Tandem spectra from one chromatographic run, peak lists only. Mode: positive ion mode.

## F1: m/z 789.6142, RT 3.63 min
#1 peak_mz = 162.124; int = 0.06
#2 peak_mz = 178.111; int = 0.06
#3 peak_mz = 698.507; int = 0.06
#4 peak_mz = 702.921; int = 0.06
#5 peak_mz = 726.356; int = 0.06
#6 peak_mz = 727.796; int = 0.06
#7 peak_mz = 728.818; int = 0.06
#8 peak_mz = 729.715; int = 0.06
#9 peak_mz = 758.333; int = 0.06
#10 peak_mz = 772.581; int = 0.12
#11 peak_mz = 789.611; int = 0.94
#12 peak_mz = 789.623; int = 1.00

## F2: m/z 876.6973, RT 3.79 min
#1 peak_mz = 195.786; int = 0.09
#2 peak_mz = 876.692; int = 1.00

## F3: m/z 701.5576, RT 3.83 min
#1 peak_mz = 456.289; int = 0.05
#2 peak_mz = 459.276; int = 0.05
#3 peak_mz = 657.761; int = 0.05
#4 peak_mz = 701.551; int = 1.00
#5 peak_mz = 701.562; int = 0.94

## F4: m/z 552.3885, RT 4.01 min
#1 peak_mz = 357.072; int = 0.10
#2 peak_mz = 371.096; int = 0.10
#3 peak_mz = 552.384; int = 0.96
#4 peak_mz = 552.394; int = 1.00

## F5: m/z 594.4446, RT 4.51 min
#1 peak_mz = 88.113; int = 0.04
#2 peak_mz = 577.483; int = 0.09
#3 peak_mz = 585.906; int = 0.09
#4 peak_mz = 594.443; int = 1.00

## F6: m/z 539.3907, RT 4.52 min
#1 peak_mz = 104.106; int = 0.05
#2 peak_mz = 281.047; int = 0.09
#3 peak_mz = 506.117; int = 0.09
#4 peak_mz = 522.135; int = 0.14
#5 peak_mz = 539.389; int = 1.00
#6 peak_mz = 539.396; int = 0.66

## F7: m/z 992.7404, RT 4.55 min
#1 peak_mz = 221.136; int = 0.03
#2 peak_mz = 975.720; int = 0.06
#3 peak_mz = 992.732; int = 1.00
#4 peak_mz = 992.746; int = 0.99

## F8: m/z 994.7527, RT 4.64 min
#1 peak_mz = 225.884; int = 0.05
#2 peak_mz = 385.370; int = 0.05
#3 peak_mz = 836.286; int = 0.05
#4 peak_mz = 870.897; int = 0.05
#5 peak_mz = 872.090; int = 0.05
#6 peak_mz = 872.736; int = 0.05
#7 peak_mz = 872.870; int = 0.05
#8 peak_mz = 872.999; int = 0.05
#9 peak_mz = 890.734; int = 0.05
#10 peak_mz = 890.929; int = 0.05
#11 peak_mz = 901.982; int = 0.05
#12 peak_mz = 904.118; int = 0.05
#13 peak_mz = 906.915; int = 0.05
#14 peak_mz = 913.792; int = 0.05
#15 peak_mz = 994.754; int = 0.94
#16 peak_mz = 994.763; int = 1.00

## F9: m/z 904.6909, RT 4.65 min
#1 peak_mz = 458.819; int = 0.05
#2 peak_mz = 843.201; int = 0.05
#3 peak_mz = 860.744; int = 0.05
#4 peak_mz = 860.860; int = 0.05
#5 peak_mz = 904.687; int = 1.00
#6 peak_mz = 904.700; int = 0.79

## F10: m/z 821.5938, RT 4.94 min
#1 peak_mz = 604.875; int = 0.06
#2 peak_mz = 635.328; int = 0.06
#3 peak_mz = 650.878; int = 0.06
#4 peak_mz = 692.444; int = 0.06
#5 peak_mz = 733.302; int = 0.06
#6 peak_mz = 733.876; int = 0.06
#7 peak_mz = 733.930; int = 0.06
#8 peak_mz = 759.686; int = 0.06
#9 peak_mz = 759.834; int = 0.06
#10 peak_mz = 759.978; int = 0.06
#11 peak_mz = 761.853; int = 0.06
#12 peak_mz = 770.374; int = 0.06
#13 peak_mz = 777.032; int = 0.06
#14 peak_mz = 777.776; int = 0.06
#15 peak_mz = 821.586; int = 1.00

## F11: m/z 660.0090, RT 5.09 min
#1 peak_mz = 89.064; int = 0.16
#2 peak_mz = 651.475; int = 0.33
#3 peak_mz = 660.009; int = 0.67
#4 peak_mz = 660.017; int = 1.00

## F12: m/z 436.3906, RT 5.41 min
#1 peak_mz = 149.021; int = 0.80
#2 peak_mz = 279.151; int = 0.39
#3 peak_mz = 391.276; int = 0.61
#4 peak_mz = 391.285; int = 1.00
#5 peak_mz = 419.356; int = 0.39
#6 peak_mz = 419.370; int = 0.61
#7 peak_mz = 436.393; int = 1.00

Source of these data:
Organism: Homo sapiens
Study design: Plasma lipidomics of women with cervical intraepithelial neoplasia grades 1 and 2/3, cervical cancer, and healthy controls. The study asks how plasma lipids change along progression from normal to precancer to cancer.
Preparation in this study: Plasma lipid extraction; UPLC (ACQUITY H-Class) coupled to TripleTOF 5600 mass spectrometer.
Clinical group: cervical intraepithelial neoplasia grade 2/3
Material: plasma
Dataset: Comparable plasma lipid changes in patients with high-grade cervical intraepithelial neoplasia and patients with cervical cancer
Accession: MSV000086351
